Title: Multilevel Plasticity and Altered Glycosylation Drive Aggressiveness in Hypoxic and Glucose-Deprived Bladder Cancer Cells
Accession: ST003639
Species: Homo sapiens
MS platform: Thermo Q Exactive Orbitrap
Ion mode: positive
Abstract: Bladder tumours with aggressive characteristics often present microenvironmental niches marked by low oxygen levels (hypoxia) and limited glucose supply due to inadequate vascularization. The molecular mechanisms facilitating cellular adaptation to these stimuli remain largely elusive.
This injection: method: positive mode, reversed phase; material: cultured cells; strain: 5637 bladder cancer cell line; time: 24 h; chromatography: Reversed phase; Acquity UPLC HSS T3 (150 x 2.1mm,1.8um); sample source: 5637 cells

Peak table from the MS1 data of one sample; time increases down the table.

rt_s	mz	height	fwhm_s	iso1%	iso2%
517	259.1903	1.9e5	8	-	-
517	369.2245	1.7e5	7	-	-
517	718.5364	7.4e4	130	-	-
517	506.3605	6.2e4	9	-	-
517	281.1721	6.1e4	5	-	-
517	159.1573	5.1e4	75	-	-
517	774.5979	5.0e4	16	-	-
517	167.1430	4.2e4	9	-	-
517	175.1118	4.0e4	8	-	-
519	456.4043	2.0e5	7	-	-
519	811.6013	5.0e4	12	-	-
519	768.5864	4.7e4	11	-	-
519	172.1332	4.3e4	8	-	-
519	194.0800	4.2e4	13	-	-
520	497.4562	2.9e5	53	31	-
520	136.0162	1.4e5	36	-	-
520	512.4753	1.4e5	15	-	-
520	447.3467	1.0e5	28	-	-
520	514.4829	9.1e4	92	-	-
520	483.4402	6.4e4	9	-	-
520	148.1121	4.9e4	8	-	-
521	251.2004	1.2e5	5	-	-
521	247.2056	7.3e4	22	-	-
521	747.6073	5.5e4	39	-	-
523	291.2297	1.3e5	5	-	-
523	228.2322	9.4e4	8	-	-
524	279.0392	2.6e5	10	-	-
525	347.1338	3.0e5	9	-	-
525	217.1043	1.7e5	12	-	-
525	421.1279	1.6e5	12	-	-
525	431.0989	1.2e5	9	-	-
525	327.1185	1.2e5	6	-	-
525	419.1133	1.1e5	6	-	-
525	260.9825	1.1e5	5	-	-
527	246.0072	3.6e5	8	-	-
527	155.5286	3.3e5	8	-	-
527	134.0601	3.0e5	8	-	-
527	342.1672	2.8e5	10	-	-
527	444.6959	2.7e5	6	-	-
527	192.0944	2.7e5	8	-	-
